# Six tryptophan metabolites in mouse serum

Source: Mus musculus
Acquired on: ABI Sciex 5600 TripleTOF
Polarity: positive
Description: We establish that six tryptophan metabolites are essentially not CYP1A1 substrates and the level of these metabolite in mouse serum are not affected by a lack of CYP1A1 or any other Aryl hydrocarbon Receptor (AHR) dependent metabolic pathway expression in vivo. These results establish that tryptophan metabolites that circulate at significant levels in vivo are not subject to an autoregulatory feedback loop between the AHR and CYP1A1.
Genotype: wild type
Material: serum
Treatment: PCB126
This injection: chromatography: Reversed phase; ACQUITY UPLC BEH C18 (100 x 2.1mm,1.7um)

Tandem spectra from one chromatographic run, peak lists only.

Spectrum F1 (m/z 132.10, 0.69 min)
High (over 33%): 72.9361 90.9026 | Mid (8 to 33%): 55.9336 62.9274 71.9286 73.9377 113.9580 | Low (up to 8%): 85.9422 89.9325 89.9405 90.9396 103.9578 118.9139

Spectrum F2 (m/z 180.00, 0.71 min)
High (over 33%): 133.9028

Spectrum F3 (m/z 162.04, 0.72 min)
High (over 33%): 73.0286 116.0689 | Mid (8 to 33%): 57.9338 58.9395 70.0621 98.9597 99.9670 102.9426 143.9608 | Low (up to 8%): 55.9352 76.9495 77.0341 82.0137 126.9725

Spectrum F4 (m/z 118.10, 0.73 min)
High (over 33%): 55.9345 58.0655 71.9290 72.9370 | Mid (8 to 33%): 59.0724 89.9394 | Low (up to 8%): 56.9430 57.9351 58.9425

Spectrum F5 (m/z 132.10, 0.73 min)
High (over 33%): 90.9033 | Mid (8 to 33%): 55.9339 71.9294 72.9351 73.9362 89.9414 | Low (up to 8%): 56.9360 62.9290 90.9406 102.9522 113.9566

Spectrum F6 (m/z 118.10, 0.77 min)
High (over 33%): 55.9340 58.0651 72.9365 | Mid (8 to 33%): 59.0707 71.9298 89.9398 | Low (up to 8%): 56.9423 57.9351 58.9516 59.9349

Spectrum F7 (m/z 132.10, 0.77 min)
High (over 33%): 90.9017 | Mid (8 to 33%): 55.9341 62.9279 72.9352 73.9361 89.9387 | Low (up to 8%): 56.9375 62.9822 67.9318 71.9307 90.9417 113.9589

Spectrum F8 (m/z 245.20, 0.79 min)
High (over 33%): 157.9770

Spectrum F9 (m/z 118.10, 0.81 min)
High (over 33%): 58.0647 72.9366 | Mid (8 to 33%): 55.9339 59.0730 71.9282 89.9383 | Low (up to 8%): 56.9418 57.9360 76.9284

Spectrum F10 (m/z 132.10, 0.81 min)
High (over 33%): 90.9025 | Mid (8 to 33%): 55.9333 71.9285 72.9362 73.9374 89.9424 113.9577 | Low (up to 8%): 56.9307 62.9276 67.9337 90.9369

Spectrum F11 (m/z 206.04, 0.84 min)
High (over 33%): 55.9348

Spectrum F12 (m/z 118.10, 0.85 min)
High (over 33%): 58.0649 72.9365 89.9387 | Mid (8 to 33%): 55.9341 59.0719 71.9294 | Low (up to 8%): 56.9404 58.9539 84.9388 99.9726 100.9446

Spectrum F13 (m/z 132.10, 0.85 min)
High (over 33%): 72.9359 90.9035 | Mid (8 to 33%): 55.9347 62.9288 71.9290 73.9377 89.9388 113.9614 | Low (up to 8%): 56.9335 90.9417

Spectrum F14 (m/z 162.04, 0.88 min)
High (over 33%): 73.0280 | Mid (8 to 33%): 70.0665 82.0119 98.9640 102.9399 116.0680 143.9667 144.0629 | Low (up to 8%): 57.9335 82.0182 116.0762 120.9477 144.0111 148.9597

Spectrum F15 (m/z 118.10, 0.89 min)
High (over 33%): 58.0645 72.9363 | Mid (8 to 33%): 55.9333 58.9528 59.0718 71.9278 89.9397 | Low (up to 8%): 56.9380 57.8915 57.9342 76.9317 99.9793

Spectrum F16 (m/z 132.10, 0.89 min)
High (over 33%): 72.9348 90.9016 | Mid (8 to 33%): 55.9358 62.9276 71.9294 73.9404 89.9395 90.9397 | Low (up to 8%): 103.9554

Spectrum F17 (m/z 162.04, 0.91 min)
High (over 33%): 73.0285 102.9432 116.0671 | Mid (8 to 33%): 57.9329 69.9867 70.0645 82.0149 85.0811 98.9593 116.0737 120.9549 130.9517 148.9572 | Low (up to 8%): 84.9546

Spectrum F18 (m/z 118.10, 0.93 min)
High (over 33%): 55.9343 58.0654 59.0719 71.9300 72.9380 89.9394 | Low (up to 8%): 56.0469 58.9521

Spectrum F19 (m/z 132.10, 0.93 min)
High (over 33%): 55.9326 56.0548 62.9279 71.9264 72.9381 73.9370 84.0832 86.0859 113.9551 | Mid (8 to 33%): 72.9245 90.9403

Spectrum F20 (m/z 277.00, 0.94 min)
High (over 33%): 70.0686

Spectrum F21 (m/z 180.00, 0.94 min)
High (over 33%): 108.0810

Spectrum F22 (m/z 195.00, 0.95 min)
High (over 33%): 195.1179

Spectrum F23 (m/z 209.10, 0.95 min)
High (over 33%): 55.0522

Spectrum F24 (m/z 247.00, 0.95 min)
High (over 33%): 177.0569

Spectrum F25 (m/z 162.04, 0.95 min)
High (over 33%): 73.0279 85.0837 | Mid (8 to 33%): 70.0664 116.0700 131.0850

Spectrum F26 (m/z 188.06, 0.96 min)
High (over 33%): 100.0692

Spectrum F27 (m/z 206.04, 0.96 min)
High (over 33%): 160.1100

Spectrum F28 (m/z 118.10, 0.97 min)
High (over 33%): 58.0638 72.9384 | Mid (8 to 33%): 59.0721 71.9271

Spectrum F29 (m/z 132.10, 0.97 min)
High (over 33%): 86.0872

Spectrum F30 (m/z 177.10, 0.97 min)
High (over 33%): 70.0627

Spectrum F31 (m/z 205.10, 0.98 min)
High (over 33%): 90.9776

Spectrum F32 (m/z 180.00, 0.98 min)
High (over 33%): 180.0696 180.0857

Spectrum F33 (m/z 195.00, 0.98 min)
High (over 33%): 92.0484

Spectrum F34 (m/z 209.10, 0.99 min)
High (over 33%): 209.0910

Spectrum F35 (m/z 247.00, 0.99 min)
High (over 33%): 179.0643

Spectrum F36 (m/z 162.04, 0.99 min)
High (over 33%): 85.0834 131.0878 | Mid (8 to 33%): 71.0703 84.0791 85.0728 130.0894

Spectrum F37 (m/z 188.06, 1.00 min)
High (over 33%): 120.0045

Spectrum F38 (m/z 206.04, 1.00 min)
High (over 33%): 206.0514 206.0990

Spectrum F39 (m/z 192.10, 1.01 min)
High (over 33%): 192.0440 192.0789

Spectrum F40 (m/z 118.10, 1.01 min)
High (over 33%): 58.0646

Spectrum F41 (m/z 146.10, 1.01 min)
High (over 33%): 72.0814

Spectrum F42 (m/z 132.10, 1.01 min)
High (over 33%): 68.0502

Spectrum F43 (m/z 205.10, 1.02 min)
High (over 33%): 205.0564 205.0904

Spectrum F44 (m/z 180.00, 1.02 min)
High (over 33%): 162.0670 180.0005

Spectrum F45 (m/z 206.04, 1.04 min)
High (over 33%): 146.9673

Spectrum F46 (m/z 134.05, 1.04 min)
High (over 33%): 134.0166

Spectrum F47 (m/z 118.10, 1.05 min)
High (over 33%): 58.0650 | Mid (8 to 33%): 59.0724

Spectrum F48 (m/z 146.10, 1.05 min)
High (over 33%): 72.0764

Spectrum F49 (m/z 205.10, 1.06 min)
High (over 33%): 205.0566

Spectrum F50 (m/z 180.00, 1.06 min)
High (over 33%): 180.0015 | Mid (8 to 33%): 180.1433

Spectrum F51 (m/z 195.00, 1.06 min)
High (over 33%): 194.9929

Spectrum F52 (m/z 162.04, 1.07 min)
High (over 33%): 58.0644 60.0801 85.0277 102.0905 103.0382 | Mid (8 to 33%): 57.0327 59.0723 | Low (up to 8%): 61.0280

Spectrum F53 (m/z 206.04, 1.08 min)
High (over 33%): 189.0612 206.0362

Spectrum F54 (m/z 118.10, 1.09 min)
High (over 33%): 58.0647 | Mid (8 to 33%): 59.0726

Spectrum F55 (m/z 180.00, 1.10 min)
High (over 33%): 108.0812

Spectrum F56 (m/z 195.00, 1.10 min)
High (over 33%): 81.0443 120.0916 124.0789 164.0595 | Mid (8 to 33%): 58.0643 95.0580 109.0688 149.0785

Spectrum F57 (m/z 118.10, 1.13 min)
High (over 33%): 58.0647 | Mid (8 to 33%): 59.0724 | Low (up to 8%): 72.0806

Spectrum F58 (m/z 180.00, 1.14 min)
High (over 33%): 98.0336

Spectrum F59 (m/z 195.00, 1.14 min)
High (over 33%): 81.0315 119.0112 149.0797 | Mid (8 to 33%): 82.0509 95.0628 124.0873

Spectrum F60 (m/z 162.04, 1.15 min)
High (over 33%): 58.0645 60.0802 85.0277 102.0906 103.0380 | Mid (8 to 33%): 57.0331 59.0721 | Low (up to 8%): 55.0179 55.0514 56.0486 61.0275 98.0588 103.0657 144.0688
